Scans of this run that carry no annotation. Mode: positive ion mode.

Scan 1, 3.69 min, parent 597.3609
idx	peak_mz	I(rel)
1	101.074	19
2	111.006	9
3	136.080	9
4	137.062	10
5	183.111	36
6	201.054	11
7	211.112	13
8	213.006	11
9	214.103	9
10	228.139	13
11	230.087	15
12	257.185	11
13	259.205	23
14	283.151	9
15	289.160	12
16	309.111	11
17	339.167	100
18	340.180	12
19	344.169	18
20	404.208	10
21	452.255	32
22	453.322	13
23	455.191	14
24	489.763	9
25	519.217	10
26	547.224	14
27	594.326	18
28	597.362	53

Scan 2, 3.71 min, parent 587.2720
idx	peak_mz	I(rel)
1	343.166	100
2	344.168	19

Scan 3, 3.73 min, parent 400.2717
idx	peak_mz	I(rel)
1	133.116	11
2	133.977	10
3	136.081	12
4	136.122	7
5	144.108	8
6	151.986	8
7	164.951	9
8	169.088	9
9	246.922	10
10	247.939	10
11	249.042	8
12	276.083	8
13	277.986	11
14	294.979	8
15	297.186	8
16	335.193	8
17	339.229	8
18	344.828	8
19	350.095	8
20	365.278	8
21	376.956	11
22	377.012	26
23	378.010	8
24	382.029	11
25	393.073	10
26	393.245	8
27	398.263	8
28	400.268	100

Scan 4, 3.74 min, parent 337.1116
idx	peak_mz	I(rel)
1	85.035	92
2	113.113	54
3	122.066	68
4	133.097	68
5	152.052	78
6	162.063	68
7	190.009	54
8	202.877	57
9	229.053	57
10	249.181	62
11	252.952	68
12	267.167	68
13	268.743	65
14	275.159	57
15	294.151	76
16	300.891	73
17	302.052	73
18	305.675	76
19	307.803	87
20	313.219	70
21	313.821	70
22	318.086	76
23	320.710	78
24	323.667	76
25	324.138	76
26	327.706	73
27	328.166	81
28	328.663	100

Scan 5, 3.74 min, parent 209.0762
idx	peak_mz	I(rel)
1	84.964	6
2	85.033	3
3	97.997	3
4	109.051	3
5	120.090	4
6	125.978	3
7	134.040	6
8	143.992	3
9	146.007	3
10	162.009	3
11	165.983	3
12	166.023	39
13	167.011	3
14	167.029	9
15	168.035	2
16	180.036	5
17	181.084	5
18	182.957	5
19	190.062	5
20	194.104	3
21	209.079	100

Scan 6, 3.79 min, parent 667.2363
idx	peak_mz	I(rel)
1	141.024	10
2	160.083	12
3	162.098	9
4	163.130	9
5	169.136	11
6	218.127	10
7	248.982	9
8	287.073	11
9	344.977	9
10	363.049	13
11	363.166	10
12	371.098	9
13	395.474	12
14	412.191	10
15	423.119	11
16	440.145	13
17	441.136	9
18	444.084	12
19	473.147	12
20	474.079	11
21	486.088	9
22	502.588	11
23	540.008	9
24	555.008	10
25	586.264	9
26	622.030	100
27	627.254	9
28	641.002	16

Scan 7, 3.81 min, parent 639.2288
idx	peak_mz	I(rel)
1	91.058	7
2	141.108	8
3	160.137	15
4	167.072	7
5	222.989	6
6	228.110	7
7	232.933	6
8	233.977	7
9	261.989	7
10	292.169	7
11	305.128	8
12	323.087	11
13	337.105	12
14	363.032	6
15	437.990	7
16	459.153	8
17	465.253	7
18	582.014	10
19	582.245	7
20	601.223	11
21	603.045	10
22	605.265	8
23	616.064	9
24	616.268	7
25	617.257	7
26	622.027	7
27	637.241	6
28	639.229	100

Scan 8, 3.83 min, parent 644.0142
idx	peak_mz	I(rel)
1	140.078	5
2	166.075	5
3	168.871	4
4	189.164	4
5	207.125	4
6	217.112	5
7	219.062	5
8	228.977	4
9	251.959	4
10	269.969	5
11	398.019	4
12	415.059	4
13	420.950	5
14	428.214	5
15	456.664	4
16	555.166	5
17	564.017	5
18	568.453	6
19	602.011	12
20	622.034	5
21	623.578	7
22	625.260	5
23	630.275	5
24	640.684	5
25	641.002	22
26	641.505	12
27	642.302	7
28	644.013	100

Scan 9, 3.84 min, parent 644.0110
idx	peak_mz	I(rel)
1	177.104	4
2	205.098	3
3	209.197	5
4	218.034	4
5	275.050	4
6	286.947	5
7	315.027	4
8	399.106	4
9	426.151	3
10	427.167	4
11	451.663	4
12	456.926	3
13	464.551	4
14	493.068	4
15	552.327	4
16	564.199	4
17	572.911	3
18	573.349	4
19	574.568	3
20	589.356	5
21	621.793	4
22	622.321	4
23	631.748	4
24	633.503	4
25	640.934	4
26	641.006	25
27	642.436	4
28	644.009	100

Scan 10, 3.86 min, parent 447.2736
idx	peak_mz	I(rel)
1	86.102	4
2	151.121	3
3	152.029	4
4	193.128	3
5	200.065	3
6	203.076	4
7	204.108	3
8	208.110	4
9	229.097	4
10	261.098	3
11	268.218	3
12	281.109	3
13	291.010	4
14	291.199	11
15	335.230	3
16	355.697	4
17	381.930	3
18	392.142	5
19	404.316	3
20	406.048	4
21	411.288	4
22	416.252	5
23	431.126	6
24	434.231	4
25	445.143	4
26	445.206	4
27	445.235	5
28	447.271	100

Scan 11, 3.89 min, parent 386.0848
idx	peak_mz	I(rel)
1	86.106	14
2	95.094	9
3	133.045	9
4	152.074	8
5	164.031	8
6	165.030	9
7	177.040	8
8	178.005	14
9	185.087	8
10	222.991	12
11	243.032	7
12	254.004	8
13	264.026	12
14	265.030	17
15	265.993	8
16	296.051	21
17	297.057	10
18	308.055	22
19	323.068	9
20	340.077	21
21	341.082	23
22	342.121	11
23	349.019	8
24	350.719	8
25	351.021	8
26	353.230	12
27	361.032	15
28	386.087	100

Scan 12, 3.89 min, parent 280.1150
idx	peak_mz	I(rel)
1	85.913	11
2	104.059	8
3	117.074	17
4	128.067	12
5	150.125	9
6	159.045	8
7	165.039	20
8	166.043	24
9	177.102	9
10	179.149	8
11	190.128	11
12	190.999	9
13	204.981	8
14	208.100	19
15	221.106	10
16	230.149	14
17	234.001	8
18	234.070	44
19	234.119	11
20	235.074	13
21	238.999	8
22	240.910	7
23	248.159	9
24	252.079	33
25	256.054	8
26	264.158	11
27	268.064	13
28	280.114	100

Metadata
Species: Homo sapiens
Instrument: impact
Method: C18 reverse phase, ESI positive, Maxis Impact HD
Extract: ethanol-water (9:1)
Clinical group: healthy
Time: day 24
Material: feces
Study: Malawi Legume Study
MassIVE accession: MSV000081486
